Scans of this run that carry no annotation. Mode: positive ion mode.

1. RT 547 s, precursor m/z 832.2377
832.237 999
355.069 277
281.050 91
429.091 49
221.084 35
503.098 35
415.036 34
577.127 33
341.014 25
600.488 23
359.029 20
295.103 16
299.058 15
266.997 15

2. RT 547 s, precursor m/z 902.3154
868.714 999
88.113 371
866.691 333
184.074 281
866.749 111
59.064 87
392.381 75

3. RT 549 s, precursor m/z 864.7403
829.708 999
549.485 130
565.422 128
547.470 104
573.490 99
801.690 78
601.515 60
575.521 53
577.510 41
621.523 39
563.417 37
811.724 34
590.460 34
605.444 30

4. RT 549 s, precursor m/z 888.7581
853.719 999
888.755 656
597.484 159
871.721 108
591.491 84
577.514 77
571.471 72
575.497 70
589.480 65
601.512 57
573.486 51
590.482 51
588.471 31
599.506 29

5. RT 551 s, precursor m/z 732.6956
732.700 999
370.356 661
369.353 397
371.358 395
697.585 274
88.113 225
184.073 186
646.652 174
714.615 78
261.254 57
161.131 52
328.235 50
233.228 48
327.231 35

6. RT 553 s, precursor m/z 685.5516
685.556 999
412.349 742
411.350 458
369.352 396
524.478 389
552.496 296
467.410 274
468.407 184
440.384 171
439.374 167
309.277 162
496.437 159
580.517 131
370.352 108

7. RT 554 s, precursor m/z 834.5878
834.594 999
184.075 139
355.070 32
577.518 31
535.464 29
775.506 20
774.516 20
222.094 19
549.493 17
445.116 15
281.047 15
430.092 15
715.461 15
185.070 12

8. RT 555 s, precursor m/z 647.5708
647.562 999
369.347 114
367.328 111
279.233 26
81.073 19
264.267 17
359.295 15
163.078 13

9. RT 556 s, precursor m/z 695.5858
580.533 999
695.587 430
327.247 64
369.348 46
579.524 36
309.238 30
408.253 29

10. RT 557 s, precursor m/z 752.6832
752.684 999
88.113 255
735.539 38
59.065 26
361.277 24
258.125 14
361.286 11

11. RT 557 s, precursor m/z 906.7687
906.763 999
577.518 155
615.500 114
871.736 64
595.468 62
589.482 53
599.502 45
855.752 40
889.689 37
597.478 37
605.476 34
579.527 29
633.511 26
573.486 25

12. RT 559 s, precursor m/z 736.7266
439.376 999
491.407 543
437.359 538
547.469 476
463.374 474
575.497 458
519.438 227
465.393 176
603.531 146
549.485 91
493.424 81
521.454 54
701.572 48
719.616 46

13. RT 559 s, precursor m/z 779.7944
744.621 999
762.635 327
779.798 133
761.645 109
102.129 107
370.367 78
492.346 75
491.350 61
491.320 53
662.649 53
473.326 52
222.051 50
238.042 48
738.572 47

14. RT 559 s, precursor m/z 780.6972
745.623 999
102.128 833
184.075 536
597.483 435
721.465 347
88.114 325
493.347 214
577.517 189
475.326 181
575.498 105
763.590 72
763.612 72
763.653 72
474.327 57

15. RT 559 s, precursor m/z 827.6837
827.679 999
184.072 182
809.569 141
369.339 96
59.064 86
561.387 79
392.286 50
767.552 46
370.358 32
88.116 24
58.889 13
209.087 12
163.141 11
123.114 9

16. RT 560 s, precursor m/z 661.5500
661.555 999
369.354 963
292.302 177
293.215 154
429.372 115
219.212 102
264.263 43
219.176 41
310.314 24
215.182 20
203.189 20

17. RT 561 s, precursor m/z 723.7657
723.763 999
59.063 716
88.113 525
636.663 235
688.627 229
660.663 209
678.663 165
618.660 68
423.383 67
578.532 67
339.289 61
706.642 56
370.356 54
264.271 52

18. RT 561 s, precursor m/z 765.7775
765.774 999
88.114 335
580.536 305
660.668 232
468.398 180
465.393 150
678.671 133
575.501 133
467.400 126
604.516 124
576.475 114
466.385 111
102.130 108
579.531 100

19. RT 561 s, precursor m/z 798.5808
391.283 999
780.555 270
149.024 195
279.164 109
167.034 106
184.074 104
575.503 65
780.691 41
261.148 35
501.390 33
113.134 25
408.304 22
390.048 22
763.507 20

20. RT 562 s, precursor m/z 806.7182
184.075 999
495.443 786
577.514 408
575.501 251
789.652 209
747.495 193
88.114 150
549.488 126
519.451 113
547.484 97
399.268 83
603.551 81
550.331 78
746.505 68

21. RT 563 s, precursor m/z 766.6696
766.663 999
581.547 234
88.114 162
184.072 96
102.129 77
749.504 71
521.425 59
625.505 48
625.530 48
85.103 18
338.219 12

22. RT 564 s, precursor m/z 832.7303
521.453 999
601.520 337
815.669 331
573.484 257
575.497 202
88.113 193
773.509 118
603.525 109
649.530 76
830.032 61
184.073 51
815.535 50
535.440 49
603.541 40

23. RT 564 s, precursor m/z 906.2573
906.252 999
429.086 223
355.069 153
341.017 51
281.049 49
221.084 37
889.229 19
415.035 19
503.102 19
295.103 14
299.060 12
359.027 12
400.983 10
489.056 9

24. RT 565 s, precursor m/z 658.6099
369.349 999
641.577 100
641.427 53
593.380 51
623.404 35
641.625 29
243.213 29
135.117 27
147.121 25
161.130 23
611.378 23

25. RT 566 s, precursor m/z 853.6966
853.702 999
479.499 146
59.064 60
733.432 49
184.073 41
793.635 34
577.495 29
357.063 17
283.052 10

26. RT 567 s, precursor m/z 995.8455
995.842 999
184.073 116
713.599 29
430.375 22
445.367 20
429.372 17
935.504 12
446.367 11
908.727 11
717.604 11
918.711 7
88.112 7
667.466 6
930.491 6

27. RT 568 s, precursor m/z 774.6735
774.668 999
756.553 284
88.114 135
184.074 116
492.460 47
453.377 43
756.722 25
757.617 22
750.649 22
520.506 18
711.630 16
573.515 15
264.261 13
282.277 10

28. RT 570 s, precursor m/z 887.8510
870.724 999
887.848 910
576.498 390
786.601 313
614.484 287
577.521 277
578.519 197
575.498 166
870.768 157
88.114 123
613.494 121
590.489 119
588.473 107
827.700 105

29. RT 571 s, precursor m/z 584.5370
584.537 999
165.093 719
524.169 154
429.365 140
480.274 89
156.171 84
156.179 67
137.094 63

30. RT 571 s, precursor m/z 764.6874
764.683 999
493.423 181
102.129 172
579.529 144
547.469 108
519.439 100
465.392 100
521.450 76
575.496 73
467.409 46
464.383 27
491.398 23
495.433 18
747.644 18

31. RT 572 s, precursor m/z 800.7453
782.732 999
520.506 840
782.567 606
184.074 574
372.339 568
264.268 559
800.738 556
544.507 529
392.285 525
518.487 478
782.535 418
391.284 404
561.487 298
479.416 275

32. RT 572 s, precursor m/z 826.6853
826.690 999
808.747 157
808.585 144
507.438 111
809.666 68
819.663 55
571.461 53
184.075 48
493.423 47
555.435 35
531.441 35
505.420 32
311.274 29
528.532 28

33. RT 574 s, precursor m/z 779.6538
744.619 999
59.063 124
492.331 105
714.563 104
465.401 102
221.047 102
493.426 99
577.511 94
508.347 88
439.366 88
253.043 80
549.494 79
237.042 60
726.611 60

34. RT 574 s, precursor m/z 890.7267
890.728 999
591.494 362
617.510 205
577.515 164
873.696 124
571.469 122
603.531 95
595.469 88
597.484 74
873.755 42
593.453 36
619.468 24
575.498 23
593.505 21

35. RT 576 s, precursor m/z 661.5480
661.547 999
293.209 115

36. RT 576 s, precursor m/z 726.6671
726.658 999
467.407 334
481.422 305
509.455 282
453.391 227
537.488 151
495.437 99
439.373 75
88.113 58
709.618 53
523.471 38
123.117 14
667.491 12
611.532 8

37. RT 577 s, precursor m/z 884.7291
884.724 999
575.500 596
573.484 380
867.698 200
549.483 70
611.461 36
849.693 21
88.113 17
589.484 17
601.514 13

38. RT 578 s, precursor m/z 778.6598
778.667 999
743.615 729
761.632 253
491.336 126
760.745 95
237.044 94
221.047 91
473.323 74
479.297 73
731.583 64
507.333 58
473.339 52
769.631 52
481.421 43

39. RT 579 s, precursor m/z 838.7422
577.515 999
761.493 946
551.500 774
517.427 759
575.499 725
493.424 722
773.552 698
599.506 694
773.524 643
791.548 517
565.459 477
821.659 456
761.522 431
547.469 430

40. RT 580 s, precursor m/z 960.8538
649.516 999
625.515 298
88.113 266
943.727 222
615.499 123
647.506 106
925.763 66
909.769 64
639.494 57
945.677 44
339.284 42
599.498 41
943.829 40
607.555 38

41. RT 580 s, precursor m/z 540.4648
540.473 999
69.071 119
107.090 93
157.100 90
403.340 72
147.109 65
329.336 65
185.132 49
145.104 32

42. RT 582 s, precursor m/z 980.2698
980.275 999
429.086 120
503.105 101
355.070 75
281.050 57
341.018 34
221.084 26
415.035 21
295.104 18
963.240 17
299.061 14
369.124 9
921.708 7
921.682 7

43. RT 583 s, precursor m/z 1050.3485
1050.353 999
88.114 296
184.073 238
767.628 50
793.662 41
125.002 15
221.081 13
793.627 13
429.083 9
281.059 7
795.686 6

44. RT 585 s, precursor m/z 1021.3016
1021.294 999
1005.789 78
59.062 52
754.541 23
102.127 8

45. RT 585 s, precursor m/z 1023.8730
1023.875 999
902.724 129
184.072 128
842.704 19
901.716 14
597.485 10
847.690 10
767.645 10
647.497 9
741.627 8
826.699 7
621.490 7
487.406 6
683.449 6

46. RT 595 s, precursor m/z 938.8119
938.804 999
88.113 225
603.530 145
627.528 77
601.512 33
921.740 27
577.516 21
625.508 17
639.493 16
921.775 13
575.499 13
629.544 13
903.736 9
623.496 9

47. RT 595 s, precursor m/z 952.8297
952.820 999
102.128 310
935.736 37
831.705 29
935.679 21
949.763 17
88.114 15
832.699 9
597.493 8
429.383 7
623.492 6
603.506 6

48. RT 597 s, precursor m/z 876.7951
876.788 999
102.128 347
577.517 50
603.510 45
859.675 45
789.607 37
603.537 30
88.115 29
575.501 28
184.075 24
601.508 19
859.781 17
589.496 17
561.495 17

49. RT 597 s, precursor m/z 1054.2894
1054.290 999
355.068 135
429.085 72
503.104 56
281.050 40
221.084 33
577.124 20
295.100 15
341.016 15
184.074 14
299.060 12
1037.277 11
415.036 10
369.120 9

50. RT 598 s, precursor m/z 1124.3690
1124.367 999
88.113 318

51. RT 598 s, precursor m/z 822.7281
822.728 999
576.499 134
524.464 129
523.449 119
521.451 115
549.476 113
525.469 111
550.481 97
577.491 82
522.445 77
575.488 70
551.488 65
547.462 63
604.534 62

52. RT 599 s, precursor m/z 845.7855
548.470 999
600.502 835
547.468 800
828.708 685
574.487 677
599.500 477
573.484 405
546.456 317
550.488 241
602.518 192
545.453 187
549.482 149
572.472 118
810.700 105

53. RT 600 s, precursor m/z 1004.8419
1004.852 999
102.129 305
987.617 31
818.725 21
969.600 16
955.793 15
651.537 13
649.519 13
60.087 8
818.691 7
649.548 6

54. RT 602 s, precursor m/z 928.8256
928.825 999
102.129 430
911.729 47
603.530 21
910.853 9

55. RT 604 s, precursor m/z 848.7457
848.742 999
831.716 190
552.491 144
761.572 102
575.502 101
550.473 101
551.486 100
576.492 74
577.502 69
553.490 65
548.453 59
813.729 57
575.479 56
601.518 55

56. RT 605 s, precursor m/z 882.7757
561.484 999
563.499 712
865.720 627
623.501 346
549.486 282
585.483 276
609.485 193
583.469 189
864.813 159
597.487 145
611.501 144
587.502 108
589.516 103
299.257 85

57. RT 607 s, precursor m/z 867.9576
88.114 999
89.116 505
579.522 472
780.558 331
561.501 281
559.464 267
580.515 241
850.691 185
116.143 173
550.505 166
780.532 154
594.509 145
573.491 132
184.076 126

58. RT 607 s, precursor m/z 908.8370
575.498 999
891.734 718
611.499 506
635.498 454
589.513 419
587.497 419
561.483 152
609.483 149
623.499 146
649.515 117
637.514 99
299.236 84
337.273 80
313.272 76

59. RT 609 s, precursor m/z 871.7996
854.725 999
576.503 950
598.488 936
550.488 868
574.488 640
549.484 550
575.500 530
578.519 474
572.473 461
597.484 447
600.502 400
573.485 342
577.516 250
571.468 244

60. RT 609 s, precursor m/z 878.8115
878.810 999
102.129 440
598.492 174
576.507 162
550.490 159
575.504 131
577.507 113
574.488 110
845.718 76
578.519 76
573.479 73
549.491 69
600.510 43
313.273 41

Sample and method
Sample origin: Homo sapiens
Study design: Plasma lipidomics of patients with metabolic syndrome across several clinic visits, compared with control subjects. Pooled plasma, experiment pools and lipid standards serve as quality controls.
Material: plasma
Clinical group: metabolic syndrome
Time: visit 3
Title: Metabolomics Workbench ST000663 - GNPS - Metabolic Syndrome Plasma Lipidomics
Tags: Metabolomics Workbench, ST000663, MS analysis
